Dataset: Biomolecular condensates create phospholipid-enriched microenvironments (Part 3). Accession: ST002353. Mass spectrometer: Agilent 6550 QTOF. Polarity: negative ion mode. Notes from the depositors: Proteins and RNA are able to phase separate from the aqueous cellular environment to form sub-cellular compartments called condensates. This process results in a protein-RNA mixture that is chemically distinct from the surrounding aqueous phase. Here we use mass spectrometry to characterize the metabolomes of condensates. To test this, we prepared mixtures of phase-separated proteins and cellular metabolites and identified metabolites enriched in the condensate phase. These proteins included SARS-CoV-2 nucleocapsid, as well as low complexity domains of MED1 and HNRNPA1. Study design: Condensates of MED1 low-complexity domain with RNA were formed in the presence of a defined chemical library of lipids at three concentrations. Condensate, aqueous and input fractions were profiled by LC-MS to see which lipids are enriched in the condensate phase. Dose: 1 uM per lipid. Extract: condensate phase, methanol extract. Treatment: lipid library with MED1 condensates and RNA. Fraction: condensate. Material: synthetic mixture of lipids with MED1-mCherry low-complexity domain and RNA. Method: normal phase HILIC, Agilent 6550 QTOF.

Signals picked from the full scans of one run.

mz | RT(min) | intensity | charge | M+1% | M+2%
770.805 | 22.64 | 1.5e4 | - | - | -
667.831 | 22.66 | 1.7e4 | - | - | -
136.991 | 22.68 | 1.8e4 | - | - | -
289.951 | 22.68 | 1.5e4 | - | - | -
285.959 | 22.68 | 1.4e4 | - | - | -
396.866 | 22.69 | 3.3e4 | - | - | -
311.177 | 22.69 | 1.3e4 | - | - | -
269.139 | 22.74 | 1.5e4 | - | - | -
293.891 | 22.76 | 2.6e4 | - | - | -
603.866 | 22.76 | 1.3e4 | - | - | -
769.808 | 22.77 | 1.4e4 | - | - | -
290.948 | 22.79 | 4.1e4 | - | - | -
795.804 | 22.79 | 2.1e4 | - | - | -
288.950 | 22.79 | 1.6e4 | - | - | -
260.919 | 22.82 | 4.4e4 | - | - | -
273.937 | 22.82 | 3.6e4 | - | - | -
285.989 | 22.82 | 2.4e4 | - | - | -
648.822 | 22.82 | 2.4e4 | - | - | -
248.938 | 22.82 | 1.8e4 | - | - | -
233.925 | 22.86 | 4.5e4 | - | - | -
665.834 | 22.86 | 2.7e4 | - | - | -
275.935 | 22.86 | 2.2e4 | - | - | -
226.987 | 22.86 | 1.8e4 | - | - | -
604.860 | 22.86 | 1.5e4 | - | - | -
306.961 | 22.87 | 1.6e4 | - | - | -
286.954 | 22.89 | 4.5e4 | - | - | -
561.860 | 22.89 | 3.1e4 | - | - | -
378.913 | 22.89 | 2.9e4 | - | - | -
274.935 | 22.89 | 2.8e4 | - | - | -
365.930 | 22.89 | 2.7e4 | - | - | -
545.847 | 22.89 | 2.3e4 | - | - | -
563.857 | 22.89 | 2.0e4 | - | - | -
690.833 | 22.89 | 2.0e4 | - | - | -
546.846 | 22.89 | 1.5e4 | - | - | -
346.935 | 22.89 | 1.4e4 | - | - | -
362.895 | 22.91 | 3.8e4 | - | - | -
647.824 | 22.91 | 2.0e4 | - | - | -
361.898 | 22.91 | 2.0e4 | - | - | -
294.890 | 22.91 | 2.0e4 | - | - | -
378.943 | 22.91 | 1.8e4 | - | - | -
247.940 | 22.92 | 2.3e4 | - | - | -
453.892 | 22.92 | 2.3e4 | - | - | -
562.857 | 22.94 | 4.5e4 | - | - | -
692.828 | 22.94 | 4.3e4 | 1 | 57 | 37
605.861 | 22.94 | 1.7e4 | - | - | -
408.937 | 22.96 | 4.5e4 | - | - | -
691.830 | 22.96 | 4.1e4 | - | - | -
453.998 | 22.96 | 3.6e4 | - | - | -
442.871 | 22.96 | 3.3e4 | - | - | -
586.859 | 22.96 | 3.1e4 | - | - | -
500.887 | 22.96 | 1.8e4 | - | - | -
666.831 | 22.97 | 3.1e4 | - | - | -
590.852 | 22.97 | 3.0e4 | - | - | -
796.802 | 22.97 | 2.1e4 | - | - | -
366.927 | 22.97 | 1.9e4 | - | - | -
376.909 | 22.97 | 1.7e4 | - | - | -
363.933 | 22.99 | 2.7e4 | - | - | -
454.888 | 23.01 | 4.4e4 | - | - | -
271.940 | 23.01 | 4.1e4 | - | - | -
234.923 | 23.01 | 3.6e4 | - | - | -
396.919 | 23.01 | 3.5e4 | - | - | -
260.956 | 23.01 | 2.8e4 | - | - | -
499.894 | 23.01 | 2.5e4 | - | - | -
407.940 | 23.01 | 2.1e4 | - | - | -
381.977 | 23.01 | 2.1e4 | - | - | -
601.871 | 23.02 | 2.2e4 | - | - | -
341.002 | 23.04 | 1.7e4 | - | - | -
137.992 | 23.04 | 1.7e4 | - | - | -
482.886 | 23.06 | 4.3e4 | - | - | -
602.869 | 23.06 | 2.6e4 | - | - | -
383.904 | 23.06 | 1.7e4 | - | - | -
212.971 | 23.07 | 3.7e4 | - | - | -
543.850 | 23.07 | 3.6e4 | - | - | -
424.912 | 23.07 | 2.6e4 | - | - | -
497.898 | 23.09 | 4.0e4 | - | - | -
320.118 | 23.09 | 3.0e4 | - | - | -
423.916 | 23.09 | 1.8e4 | - | - | -
406.902 | 23.11 | 2.0e4 | - | - | -
301.932 | 23.12 | 3.7e4 | - | - | -
315.948 | 23.12 | 2.9e4 | - | - | -
419.174 | 23.12 | 1.7e4 | - | - | -
330.919 | 23.17 | 2.5e4 | - | - | -
303.184 | 23.17 | 2.4e4 | - | - | -
285.987 | 23.22 | 3.0e4 | - | - | -
198.955 | 23.24 | 3.6e4 | - | - | -
303.929 | 23.25 | 2.2e4 | - | - | -
488.052 | 23.25 | 2.1e4 | - | - | -
313.055 | 23.29 | 2.2e4 | - | - | -
486.053 | 23.29 | 2.2e4 | - | - | -
303.186 | 23.44 | 2.8e4 | - | - | -
274.076 | 23.60 | 1.8e4 | - | - | -
313.055 | 23.65 | 2.0e4 | - | - | -
303.191 | 23.68 | 2.8e4 | - | - | -
261.109 | 23.77 | 3.0e4 | - | - | -
387.024 | 23.95 | 1.8e4 | - | - | -
233.080 | 23.97 | 3.6e4 | - | - | -
76.970 | 24.07 | 1.8e4 | - | - | -
145.039 | 24.11 | 2.9e4 | - | - | -
289.268 | 24.25 | 1.6e4 | - | - | -
136.991 | 24.33 | 1.4e4 | - | - | -
